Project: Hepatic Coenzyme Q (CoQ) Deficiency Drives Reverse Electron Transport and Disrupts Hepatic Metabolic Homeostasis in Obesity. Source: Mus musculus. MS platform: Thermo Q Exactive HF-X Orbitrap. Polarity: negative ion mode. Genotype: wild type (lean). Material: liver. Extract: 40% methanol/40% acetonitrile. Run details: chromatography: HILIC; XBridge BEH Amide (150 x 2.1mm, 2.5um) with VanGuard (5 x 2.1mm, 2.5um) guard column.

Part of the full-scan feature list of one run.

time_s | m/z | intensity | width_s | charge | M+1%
540 | 96.960 | 1.8e6 | 6 | - | -
540 | 78.959 | 5.3e5 | 6 | - | -
540 | 253.010 | 4.9e5 | 6 | 1 | 6
540 | 248.984 | 3.5e5 | 6 | - | -
540 | 343.020 | 2.9e5 | 6 | - | -
540 | 304.115 | 2.8e5 | 6 | 1 | 12
540 | 132.982 | 2.7e5 | 39 | - | -
540 | 326.961 | 2.4e5 | 6 | 1 | 9
541 | 154.948 | 2.8e5 | 14 | - | -
545 | 662.102 | 4.6e6 | 5 | 1 | 22
545 | 540.054 | 1.0e6 | 5 | 1 | 15
545 | 355.089 | 2.9e5 | 5 | - | -
545 | 189.052 | 2.3e5 | 4 | - | -
545 | 406.934 | 2.2e5 | 5 | - | -
545 | 408.930 | 1.9e5 | 5 | - | -
547 | 606.075 | 5.4e6 | 5 | 1 | 17
547 | 98.972 | 2.6e6 | 10 | - | -
547 | 178.945 | 2.3e6 | 8 | - | -
547 | 122.970 | 1.7e6 | 4 | - | -
547 | 302.534 | 1.4e6 | 5 | 2 | 19
547 | 180.941 | 8.8e5 | 7 | - | -
547 | 628.057 | 5.1e5 | 5 | 1 | 14
547 | 318.885 | 5.0e5 | 7 | 1 | 19
547 | 96.976 | 3.7e5 | 17 | - | -
547 | 179.945 | 2.1e5 | 8 | - | -
548 | 238.912 | 2.0e6 | 8 | - | -
548 | 236.916 | 2.0e6 | 10 | - | -
548 | 176.950 | 1.2e6 | 11 | - | -
548 | 240.908 | 7.0e5 | 7 | - | -
548 | 296.938 | 3.5e5 | 10 | - | -
548 | 237.916 | 2.9e5 | 10 | - | -
548 | 316.889 | 2.9e5 | 8 | - | -
548 | 239.912 | 2.6e5 | 8 | 1 | 8
548 | 131.035 | 2.0e5 | 8 | - | -
548 | 100.968 | 1.9e5 | 8 | - | -
550 | 333.060 | 1.2e6 | 6 | - | -
550 | 229.012 | 7.8e5 | 7 | 1 | 5
550 | 234.921 | 6.7e5 | 8 | - | -
550 | 174.954 | 4.5e5 | 17 | - | -
550 | 294.942 | 3.0e5 | 7 | - | -
551 | 117.020 | 2.3e5 | 8 | - | -
553 | 323.029 | 6.1e6 | 6 | 1 | 10
553 | 345.011 | 2.8e5 | 6 | - | -
553 | 405.032 | 2.2e5 | 6 | 1 | 14
557 | 172.958 | 2.0e6 | 16 | - | -
557 | 154.948 | 4.8e5 | 16 | - | -
557 | 547.122 | 2.0e5 | 5 | - | -
557 | 232.925 | 2.0e5 | 16 | - | -
557 | 173.958 | 2.0e5 | 16 | 1 | 14
558 | 347.040 | 8.9e5 | 7 | 1 | 10
558 | 196.995 | 2.8e5 | 16 | - | -
561 | 565.049 | 2.5e6 | 7 | 1 | 16
561 | 445.054 | 7.6e5 | 6 | 1 | 11
561 | 587.031 | 3.8e5 | 6 | 1 | 16
561 | 173.010 | 2.4e5 | 10 | 1 | 6
561 | 241.012 | 2.1e5 | 6 | - | -
564 | 116.929 | 3.3e6 | 18 | - | -
565 | 194.906 | 7.7e6 | 15 | - | -
565 | 195.906 | 1.3e6 | 15 | 1 | 8
565 | 272.884 | 1.1e6 | 15 | - | -
565 | 143.916 | 7.2e5 | 20 | 1 | 1
565 | 117.929 | 3.9e5 | 18 | 1 | 5
565 | 192.912 | 3.8e5 | 15 | - | -
565 | 99.926 | 3.7e5 | 20 | - | -
565 | 236.953 | 3.4e5 | 15 | 1 | 3
565 | 196.902 | 2.7e5 | 12 | 1 | 7
567 | 96.970 | 3.3e6 | 17 | - | -
567 | 178.973 | 3.5e5 | 21 | - | -
567 | 196.895 | 2.9e5 | 7 | - | -
567 | 174.947 | 2.8e5 | 12 | - | -
571 | 259.023 | 9.3e5 | 7 | 1 | 6
575 | 140.012 | 2.1e6 | 8 | - | -
575 | 78.959 | 1.5e6 | 21 | - | -
575 | 322.045 | 3.3e5 | 6 | 1 | 9
578 | 146.046 | 2.1e5 | 8 | - | -
583 | 362.051 | 4.7e5 | 6 | 1 | 9
584 | 289.034 | 9.8e5 | 8 | 1 | 6
587 | 172.958 | 2.0e6 | 18 | - | -
587 | 259.023 | 9.7e5 | 9 | 1 | 6
587 | 154.948 | 4.8e5 | 18 | - | -
587 | 232.925 | 2.2e5 | 17 | - | -
587 | 173.958 | 2.0e5 | 18 | 1 | 14
589 | 196.995 | 2.5e5 | 16 | - | -
593 | 426.023 | 1.3e6 | 10 | 1 | 9
594 | 672.059 | 3.2e6 | 8 | 1 | 23
594 | 611.146 | 7.5e5 | 10 | 1 | 19
594 | 675.062 | 3.5e5 | 8 | - | -
594 | 694.043 | 3.5e5 | 11 | 1 | 30
594 | 627.062 | 2.8e5 | 8 | 1 | 17
596 | 335.526 | 8.7e5 | 10 | - | -
596 | 305.069 | 4.9e5 | 11 | 2 | 20
596 | 336.525 | 4.4e5 | 10 | 2 | 23
597 | 180.957 | 6.1e5 | 23 | 1 | 4
597 | 203.835 | 2.0e5 | 30 | - | -
599 | 247.843 | 8.3e5 | 43 | - | -
599 | 245.845 | 7.3e5 | 43 | 1 | 3
599 | 249.841 | 2.5e5 | 43 | - | -
599 | 205.833 | 2.0e5 | 28 | - | -
599 | 333.029 | 1.9e5 | 20 | 2 | 37
599 | 269.890 | 1.9e5 | 30 | 1 | 8
603 | 242.080 | 6.0e5 | 11 | 1 | 7
603 | 168.043 | 3.8e5 | 11 | 1 | 4
605 | 259.023 | 4.3e6 | 9 | 1 | 7
609 | 136.863 | 1.1e6 | 30 | - | -
610 | 134.866 | 3.5e6 | 31 | - | -
610 | 132.868 | 3.2e6 | 32 | - | -
610 | 156.913 | 9.3e5 | 35 | - | -
610 | 232.764 | 9.1e5 | 19 | - | -
610 | 230.767 | 5.5e5 | 24 | - | -
610 | 234.762 | 5.3e5 | 24 | - | -
610 | 112.923 | 4.8e5 | 35 | 1 | 1
610 | 114.902 | 4.3e5 | 31 | - | -
610 | 158.910 | 4.3e5 | 34 | - | -
716 | 154.063 | 2.1e5 | 62 | - | -
717 | 204.971 | 2.3e5 | 218 | - | -
723 | 181.010 | 2.7e5 | 309 | - | -
756 | 142.021 | 2.4e5 | 322 | - | -
757 | 131.083 | 4.3e5 | 14 | 1 | 4
757 | 154.063 | 2.8e5 | 101 | 1 | 6
761 | 136.863 | 2.5e5 | 15 | - | -
765 | 136.863 | 2.5e5 | 8 | - | -
766 | 134.866 | 1.1e6 | 14 | - | -
773 | 176.950 | 4.0e5 | 10 | - | -
773 | 236.917 | 3.2e5 | 9 | - | -
773 | 178.945 | 2.6e5 | 9 | - | -
773 | 238.912 | 2.6e5 | 9 | - | -
773 | 234.921 | 2.0e5 | 10 | - | -
778 | 143.916 | 3.2e5 | 10 | - | -
778 | 96.960 | 2.4e5 | 7 | - | -
779 | 194.906 | 3.7e6 | 9 | - | -
779 | 116.929 | 2.0e6 | 10 | - | -
779 | 195.906 | 5.9e5 | 9 | 1 | 7
779 | 272.884 | 5.6e5 | 9 | - | -
779 | 117.929 | 2.3e5 | 9 | 1 | 8
780 | 96.970 | 3.9e5 | 23 | - | -
813 | 145.099 | 9.9e5 | 22 | 1 | 6
835 | 134.866 | 9.7e5 | 34 | - | -
835 | 136.863 | 2.4e5 | 41 | - | -
873 | 90.972 | 3.3e5 | 89 | - | -
879 | 240.965 | 1.9e5 | 98 | - | -
881 | 99.007 | 6.0e5 | 583 | - | -
881 | 119.017 | 4.7e5 | 153 | 1 | 5
888 | 156.913 | 4.3e5 | 128 | - | -
894 | 136.863 | 2.6e5 | 14 | - | -
895 | 132.868 | 1.1e6 | 34 | - | -
895 | 134.865 | 7.7e5 | 30 | - | -
895 | 114.902 | 2.5e5 | 39 | - | -
895 | 112.923 | 2.5e5 | 125 | - | -
895 | 232.764 | 2.1e5 | 28 | - | -
926 | 217.003 | 7.5e6 | 20 | 1 | 7
928 | 174.993 | 2.5e6 | 35 | 1 | 4
928 | 299.007 | 3.2e5 | 22 | 1 | 9
928 | 98.972 | 3.1e5 | 28 | - | -
928 | 201.026 | 2.5e5 | 22 | 1 | 6
928 | 256.996 | 2.4e5 | 102 | 1 | 7
932 | 132.982 | 1.1e6 | 189 | 1 | 2
932 | 90.972 | 5.4e5 | 186 | - | -
932 | 143.916 | 3.5e5 | 7 | - | -
932 | 195.906 | 2.3e5 | 11 | 1 | 10
933 | 194.906 | 1.6e6 | 14 | - | -
933 | 116.929 | 1.0e6 | 23 | - | -
933 | 89.025 | 4.3e5 | 168 | - | -
933 | 96.970 | 3.5e5 | 13 | - | -
952 | 196.995 | 1.1e6 | 193 | 1 | 3
952 | 166.984 | 3.0e5 | 152 | - | -
952 | 132.868 | 2.0e5 | 14 | - | -
979 | 132.868 | 2.6e5 | 20 | - | -
984 | 132.868 | 3.4e5 | 47 | - | -
986 | 292.946 | 2.2e5 | 151 | - | -
991 | 172.958 | 9.5e6 | 178 | - | -
991 | 154.948 | 2.1e6 | 179 | - | -
991 | 155.002 | 1.3e6 | 269 | 1 | 2
991 | 173.958 | 9.8e5 | 178 | - | -
991 | 174.955 | 8.3e5 | 170 | - | -
991 | 76.970 | 7.4e5 | 62 | - | -
991 | 232.979 | 6.1e5 | 157 | - | -
991 | 155.947 | 2.2e5 | 176 | - | -
1068 | 232.925 | 1.7e6 | 166 | - | -
1068 | 310.902 | 4.2e5 | 147 | - | -
1069 | 233.925 | 2.6e5 | 160 | 1 | 13
1073 | 292.892 | 3.1e5 | 150 | - | -
1088 | 96.978 | 2.4e5 | 126 | - | -
1102 | 95.980 | 3.4e5 | 243 | - | -
1120 | 82.030 | 2.1e5 | 144 | 1 | 5
1122 | 94.981 | 6.3e6 | 245 | 1 | 0
1122 | 119.017 | 1.2e6 | 147 | - | -
1122 | 76.970 | 1.0e6 | 181 | - | -
1122 | 134.973 | 3.8e5 | 110 | - | -
1122 | 103.957 | 2.5e5 | 110 | - | -
1136 | 134.866 | 1.2e6 | 22 | - | -
1140 | 188.940 | 1.9e5 | 129 | - | -
1142 | 147.947 | 4.4e5 | 106 | - | -
1146 | 114.902 | 3.6e5 | 78 | - | -
1146 | 149.109 | 2.8e5 | 134 | 1 | 9
1147 | 132.868 | 1.5e6 | 60 | - | -
1147 | 232.764 | 9.7e5 | 35 | - | -
1147 | 234.762 | 6.2e5 | 33 | - | -
1147 | 230.767 | 5.4e5 | 37 | - | -
1147 | 247.843 | 4.5e5 | 48 | - | -
1147 | 245.845 | 3.9e5 | 48 | - | -
1147 | 269.890 | 2.4e5 | 47 | - | -
1147 | 271.888 | 2.2e5 | 48 | 1 | 6
1147 | 149.945 | 2.0e5 | 101 | - | -
1153 | 180.957 | 1.9e5 | 50 | - | -
1154 | 134.866 | 1.6e6 | 37 | - | -
1154 | 176.984 | 3.2e5 | 175 | - | -
1156 | 136.863 | 3.8e5 | 56 | - | -
1176 | 136.863 | 1.9e5 | 9 | - | -
